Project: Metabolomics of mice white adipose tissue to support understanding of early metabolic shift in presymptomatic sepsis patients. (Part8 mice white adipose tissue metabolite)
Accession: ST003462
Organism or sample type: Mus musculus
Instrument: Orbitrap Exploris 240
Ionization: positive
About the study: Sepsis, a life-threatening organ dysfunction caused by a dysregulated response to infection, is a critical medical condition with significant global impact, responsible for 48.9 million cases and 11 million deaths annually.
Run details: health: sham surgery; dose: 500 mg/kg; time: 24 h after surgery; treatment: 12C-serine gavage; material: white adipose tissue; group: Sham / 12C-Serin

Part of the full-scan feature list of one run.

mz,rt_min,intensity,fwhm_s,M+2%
175.148,8.12,1.6e5,13,-
230.183,8.12,1.1e5,6,-
253.180,8.14,4.9e5,6,-
143.070,8.14,4.5e5,3,-
111.044,8.14,3.3e5,3,-
331.217,8.14,3.1e5,3,-
226.217,8.14,2.0e5,3,-
246.862,8.14,8.5e4,6,-
282.205,8.14,7.3e4,4,-
177.127,8.15,4.0e5,4,-
706.329,8.15,3.7e5,3,-
153.127,8.15,3.3e5,4,-
377.300,8.15,3.2e5,4,-
200.237,8.15,3.0e5,3,-
253.141,8.15,2.8e5,5,-
149.132,8.15,2.6e5,3,-
139.075,8.15,1.2e5,9,-
167.143,8.15,1.0e5,16,-
111.080,8.15,9.3e4,7,-
72.044,8.15,7.4e4,6,-
294.206,8.16,4.8e5,3,-
135.117,8.16,3.7e5,4,-
149.060,8.16,3.4e5,3,-
219.174,8.16,3.0e5,6,-
239.200,8.16,2.6e5,5,-
341.305,8.16,2.3e5,14,-
201.128,8.16,2.0e5,7,-
294.183,8.16,1.6e5,3,-
573.353,8.16,1.5e5,5,-
272.258,8.16,1.4e5,3,-
91.054,8.16,1.3e5,22,-
299.162,8.16,1.2e5,3,-
197.190,8.16,1.2e5,8,-
98.096,8.16,1.0e5,40,-
235.133,8.16,9.0e4,4,-
149.096,8.17,4.2e5,3,-
263.889,8.17,1.2e5,59,-
195.101,8.17,1.1e5,7,-
747.534,8.17,9.6e4,9,-
298.207,8.17,9.3e4,14,-
392.287,8.17,8.8e4,9,-
438.379,8.17,8.0e4,5,-
387.193,8.18,3.7e5,3,-
182.009,8.18,2.0e5,3,-
233.190,8.18,1.3e5,3,-
364.834,8.18,8.1e4,7,-
89.085,8.18,7.2e4,6,-
158.096,8.19,1.2e5,47,-
193.195,8.19,8.9e4,3,-
137.096,8.20,9.8e4,12,-
89.071,8.20,8.5e4,41,-
356.186,8.21,4.2e5,3,-
252.172,8.21,3.6e5,3,-
119.959,8.21,1.6e5,53,-
313.143,8.21,1.4e5,57,-
291.253,8.21,1.0e5,47,-
106.086,8.21,7.6e4,4,-
311.128,8.22,5.2e5,3,-
223.075,8.22,3.4e5,3,-
451.353,8.22,3.0e5,3,-
358.222,8.22,2.4e5,3,-
363.099,8.22,1.8e5,5,-
88.112,8.22,1.3e5,58,-
368.425,8.22,9.7e4,5,-
399.235,8.22,8.6e4,10,-
295.190,8.22,8.5e4,4,-
366.865,8.22,8.2e4,10,-
558.421,8.22,8.1e4,3,-
230.248,8.23,4.8e5,4,-
344.243,8.23,2.6e5,3,-
236.072,8.23,1.2e5,40,-
189.978,8.23,1.0e5,15,-
413.266,8.23,9.1e4,3,-
251.128,8.24,4.9e5,3,-
163.039,8.24,4.5e5,5,-
129.127,8.24,3.2e5,3,-
150.027,8.24,1.9e5,3,-
237.079,8.24,1.2e5,7,-
139.112,8.24,9.8e4,7,-
190.077,8.24,9.4e4,34,-
275.258,8.24,8.4e4,7,-
667.915,8.26,5.7e5,3,-
263.081,8.26,4.5e5,4,-
203.143,8.26,3.9e5,4,-
217.162,8.26,2.4e5,9,-
761.588,8.26,1.1e5,3,-
199.133,8.26,8.6e4,5,-
342.170,8.27,2.5e5,3,-
343.209,8.27,1.9e5,3,-
281.210,8.27,1.1e5,7,-
233.060,8.27,1.1e5,3,-
113.096,8.27,1.1e5,18,-
115.039,8.27,1.1e5,5,-
225.061,8.28,6.1e5,3,-
298.082,8.28,6.0e5,3,-
299.078,8.28,3.6e5,3,-
454.867,8.28,1.9e5,3,-
434.882,8.28,1.6e5,3,-
263.200,8.28,1.5e5,3,-
296.220,8.28,1.5e5,3,-
282.883,8.28,1.1e5,51,-
225.132,8.28,9.1e4,10,-
548.504,8.28,8.7e4,14,-
744.453,8.29,5.6e5,3,-
430.888,8.29,5.1e5,3,-
432.885,8.29,4.6e5,3,-
425.270,8.29,4.1e5,3,-
832.504,8.29,4.0e5,3,-
428.891,8.29,2.8e5,3,-
130.159,8.29,2.5e5,86,-
87.077,8.29,2.3e5,16,-
472.780,8.29,7.5e4,7,-
700.427,8.30,5.6e5,3,-
656.401,8.30,4.5e5,3,-
251.200,8.30,2.9e5,54,-
243.195,8.30,2.7e5,7,-
290.209,8.30,2.6e5,5,-
228.232,8.30,1.1e5,25,-
247.227,8.30,1.0e5,39,-
587.366,8.30,8.7e4,5,-
267.268,8.30,8.7e4,12,-
237.148,8.30,7.5e4,9,-
225.185,8.31,1.5e5,49,-
221.190,8.31,1.3e5,3,-
257.247,8.31,9.7e4,5,-
338.275,8.31,9.2e4,5,-
134.959,8.31,8.3e4,3,-
325.201,8.32,5.6e5,4,-
689.427,8.32,5.2e5,4,-
711.440,8.32,3.1e5,4,-
567.364,8.32,2.7e5,4,-
733.453,8.32,1.5e5,6,-
131.961,8.32,1.2e5,49,-
248.900,8.32,9.5e4,30,-
128.107,8.32,9.2e4,28,-
185.154,8.33,4.3e5,4,-
167.143,8.33,3.2e5,4,-
279.195,8.33,2.7e5,3,-
267.157,8.33,2.2e5,3,-
149.132,8.33,2.1e5,4,-
194.116,8.33,2.0e5,59,-
205.159,8.33,1.1e5,3,-
72.044,8.33,8.9e4,7,-
135.117,8.34,5.1e5,3,-
153.127,8.34,4.5e5,4,-
337.271,8.34,4.0e5,12,-
244.227,8.34,1.7e5,5,-
222.112,8.34,1.7e5,61,-
121.101,8.34,1.6e5,18,-
151.148,8.34,1.4e5,3,-
315.289,8.34,1.2e5,9,-
285.206,8.34,1.2e5,3,-
600.698,8.34,8.6e4,28,-
372.892,8.34,7.8e4,3,-
315.157,8.35,2.7e5,3,-
419.316,8.35,2.1e5,60,-
304.248,8.35,2.0e5,61,-
478.316,8.35,1.5e5,3,-
299.258,8.35,9.5e4,28,-
221.117,8.37,5.2e5,3,-
682.290,8.37,5.0e5,59,-
920.558,8.37,4.9e5,3,-
272.258,8.37,4.8e5,3,-
353.266,8.37,3.1e5,60,-
237.185,8.37,2.7e5,8,-
307.248,8.37,2.7e5,5,-
964.584,8.37,2.4e5,3,-
382.301,8.37,9.7e4,13,-
230.183,8.37,9.3e4,6,-
211.169,8.38,4.2e5,11,-
119.034,8.38,3.8e5,3,-
253.141,8.38,3.0e5,4,-
115.039,8.38,2.6e5,5,-
392.243,8.38,2.5e5,3,-
460.781,8.38,2.5e5,6,-
698.264,8.38,2.4e5,59,-
416.756,8.38,2.1e5,3,-
394.743,8.38,2.0e5,3,-
438.769,8.38,1.9e5,3,-
251.047,8.38,1.8e5,59,-
725.521,8.38,1.3e5,18,-
84.081,8.38,1.3e5,59,-
512.795,8.38,1.1e5,7,-
239.127,8.38,9.7e4,3,-
282.279,8.38,8.8e4,24,-
200.128,8.38,8.1e4,11,-
273.185,8.38,7.4e4,13,-
269.173,8.39,4.7e5,3,-
436.269,8.39,4.0e5,3,-
157.086,8.39,1.8e5,3,-
313.237,8.39,1.4e5,7,-
211.206,8.39,1.1e5,21,-
267.268,8.39,9.3e4,24,-
98.079,8.39,8.7e4,12,-
297.204,8.40,5.9e5,72,-
760.585,8.40,1.7e5,59,-
300.202,8.40,1.0e5,45,-
654.259,8.41,9.0e4,27,-
221.190,8.41,8.8e4,14,-
226.217,8.41,8.0e4,5,-
113.096,8.41,7.9e4,22,-
616.462,8.41,7.5e4,3,-
367.257,8.42,4.0e5,3,-
298.200,8.42,2.2e5,3,-
281.117,8.42,1.6e5,3,-
228.232,8.42,1.0e5,24,-
149.096,8.42,8.6e4,5,-
99.080,8.42,8.4e4,21,-
199.133,8.42,6.7e4,5,-
330.227,8.43,3.3e5,3,-
296.222,8.43,2.7e5,3,-
295.227,8.43,2.2e5,9,-
216.196,8.43,1.7e5,3,-
233.153,8.43,1.7e5,5,-
104.071,8.43,1.4e5,5,-
330.264,8.43,1.0e5,8,-
366.865,8.43,9.5e4,24,-
255.158,8.43,8.0e4,11,-
167.070,8.43,7.8e4,4,-
183.102,8.44,4.8e5,5,-
256.191,8.44,4.7e5,3,-
165.091,8.44,2.7e5,4,-
86.060,8.44,2.6e5,4,-
293.210,8.44,1.0e5,17,-
197.117,8.44,7.3e4,7,-
193.122,8.44,7.2e4,6,-
368.301,8.45,4.2e5,3,-
135.080,8.45,4.2e5,5,-
265.180,8.45,2.2e5,4,-
315.157,8.45,1.7e5,3,-
289.180,8.45,1.3e5,7,-
290.926,8.45,8.7e4,5,-
285.298,8.45,7.3e4,6,-
285.206,8.45,6.6e4,4,-
198.185,8.47,3.1e5,4,-
87.084,8.47,1.6e5,3,-
277.216,8.47,1.0e5,8,-
372.893,8.47,8.9e4,22,-
213.160,8.47,7.6e4,20,-
281.210,8.47,7.2e4,14,-
289.194,8.48,2.7e5,3,-
225.132,8.48,1.1e5,22,-
528.768,8.48,7.0e4,6,-
294.920,8.48,5.4e4,3,-
165.055,8.49,4.0e5,3,-
253.143,8.49,3.1e5,4,-
197.081,8.49,2.9e5,3,-
450.771,8.49,1.4e5,8,-
235.133,8.49,1.2e5,3,-
503.822,8.49,9.1e4,5,-
240.232,8.50,3.7e5,3,-
84.044,8.50,8.4e4,23,-
186.185,8.51,3.7e5,3,-
293.175,8.51,1.5e5,7,-
143.070,8.51,7.2e4,16,-
144.983,8.51,6.7e4,4,-
263.222,8.52,5.0e5,4,-
175.112,8.52,1.2e5,4,-
217.159,8.52,8.8e4,6,-
88.022,8.52,6.7e4,7,-
326.147,8.52,6.5e4,4,-
300.290,8.52,6.4e4,4,-
294.206,8.53,4.5e5,4,-
320.243,8.53,3.6e5,6,-
315.135,8.53,2.8e5,4,-
116.986,8.53,1.7e5,59,-
103.075,8.53,9.8e4,13,-
133.101,8.53,9.4e4,3,-
70.065,8.53,9.1e4,22,-
215.164,8.53,8.9e4,8,-
207.159,8.53,8.3e4,11,-
761.590,8.53,7.5e4,5,-
446.802,8.53,6.8e4,5,-
230.211,8.54,4.0e5,5,-
367.245,8.54,1.7e5,3,-
327.253,8.54,1.4e5,5,-
703.507,8.54,1.2e5,19,-
335.220,8.54,1.1e5,14,-
399.235,8.54,9.5e4,22,-
478.322,8.54,8.4e4,3,-
309.242,8.54,8.4e4,6,-
127.112,8.54,7.5e4,10,-
137.132,8.54,5.7e4,8,-
594.396,8.55,1.6e5,3,-
313.237,8.55,1.5e5,7,-
395.363,8.55,1.1e5,3,-
144.066,8.55,8.2e4,20,-
241.180,8.55,7.6e4,7,-
253.215,8.56,2.2e5,9,-
99.044,8.56,8.8e4,20,-
246.862,8.56,8.5e4,11,-
97.101,8.56,6.9e4,6,-
603.370,8.57,1.3e5,4,-
581.356,8.57,1.2e5,3,-
339.217,8.57,1.1e5,3,-
219.195,8.57,8.9e4,4,-
188.128,8.57,8.7e4,23,-
288.253,8.59,8.5e4,4,-
661.312,8.59,6.2e4,7,-
285.206,8.59,6.2e4,4,-
427.378,8.59,5.7e4,7,-
559.342,8.60,1.5e5,3,-
70.073,8.60,7.7e4,3,-
263.200,8.60,7.2e4,4,-
369.384,8.60,6.9e4,14,-
168.919,8.61,1.2e5,55,-
537.330,8.61,9.6e4,4,-
387.214,8.61,8.7e4,12,-
468.389,8.61,7.9e4,19,-
200.128,8.61,7.6e4,14,-
257.247,8.61,6.5e4,15,-
89.964,8.61,5.5e4,5,-
241.216,8.62,1.8e5,17,-
313.957,8.62,1.2e5,53,-
704.009,8.62,1.0e5,17,-
189.978,8.62,9.1e4,28,-
517.778,8.62,8.4e4,12,-
565.567,8.62,7.3e4,18,-
564.359,8.62,7.1e4,9,-
279.195,8.63,1.6e5,5,-
281.912,8.63,6.9e4,7,-
213.185,8.64,1.8e5,11,-
482.405,8.64,8.5e4,15,-
152.969,8.64,8.1e4,6,-
290.926,8.64,7.9e4,11,-
528.768,8.64,7.5e4,9,-
144.983,8.64,6.3e4,8,-
247.167,8.65,1.8e5,4,-
485.811,8.65,1.7e5,56,-
116.071,8.65,1.2e5,23,-
332.331,8.65,1.2e5,3,-
543.340,8.65,9.2e4,17,-
72.044,8.65,8.5e4,18,-
392.288,8.65,7.9e4,18,-
699.266,8.65,7.2e4,13,-
255.123,8.66,1.7e5,3,-
226.141,8.66,1.4e5,54,-
337.246,8.66,1.3e5,5,-
426.319,8.66,1.2e5,3,-
437.194,8.66,1.1e5,3,-
548.504,8.66,9.2e4,24,-
313.330,8.66,6.8e4,20,-
365.303,8.66,6.5e4,5,-
125.032,8.66,6.5e4,11,-
87.044,8.67,5.9e5,4,-
101.060,8.67,3.2e5,5,-
316.321,8.67,1.8e5,5,-
233.190,8.67,1.4e5,5,-
153.091,8.67,1.4e5,24,-
323.222,8.67,1.2e5,3,-
133.050,8.67,1.1e5,3,-
276.217,8.67,1.1e5,3,-
413.266,8.67,1.0e5,29,-
296.899,8.67,7.9e4,9,-
255.158,8.67,7.3e4,13,-
350.947,8.67,6.4e4,4,-
267.925,8.68,1.5e5,59,-
281.138,8.68,1.4e5,5,-
73.067,8.68,1.1e5,5,-
97.101,8.68,7.8e4,6,-
297.279,8.68,7.3e4,12,-
761.588,8.68,6.4e4,7,-
332.279,8.70,5.3e5,3,-
279.232,8.70,4.4e5,4,-
337.235,8.70,4.3e5,3,-
297.242,8.70,4.2e5,4,-
315.253,8.70,3.5e5,3,-
332.860,8.70,8.5e4,15,-
427.267,8.70,8.4e4,21,-
193.143,8.70,7.5e4,15,-
369.261,8.70,7.2e4,4,-
85.101,8.70,6.2e4,7,-
382.295,8.71,5.1e5,3,-
87.084,8.71,2.1e5,8,-
181.159,8.71,1.8e5,5,-
685.436,8.71,1.4e5,50,-
163.148,8.71,1.1e5,19,-
298.207,8.71,9.2e4,19,-
183.138,8.71,9.0e4,20,-
600.697,8.71,8.6e4,6,-
294.920,8.71,7.7e4,11,-
491.309,8.71,7.4e4,5,-
127.075,8.72,8.1e4,5,-
109.065,8.72,7.6e4,6,-
521.327,8.72,7.4e4,5,-
139.075,8.72,6.0e4,5,-
221.190,8.73,1.9e5,5,-
135.117,8.73,7.8e4,4,-
131.070,8.73,7.3e4,11,-
246.862,8.73,6.8e4,4,-
186.185,8.74,2.1e5,3,-
425.775,8.74,1.4e5,7,-
175.090,8.74,1.1e5,28,-
217.068,8.74,1.1e5,51,-
609.380,8.74,7.2e4,7,-
172.170,8.74,6.9e4,6,-
288.253,8.75,4.4e5,4,-
310.235,8.75,1.4e5,3,-
371.315,8.75,1.4e5,57,-
212.201,8.76,5.4e5,4,-
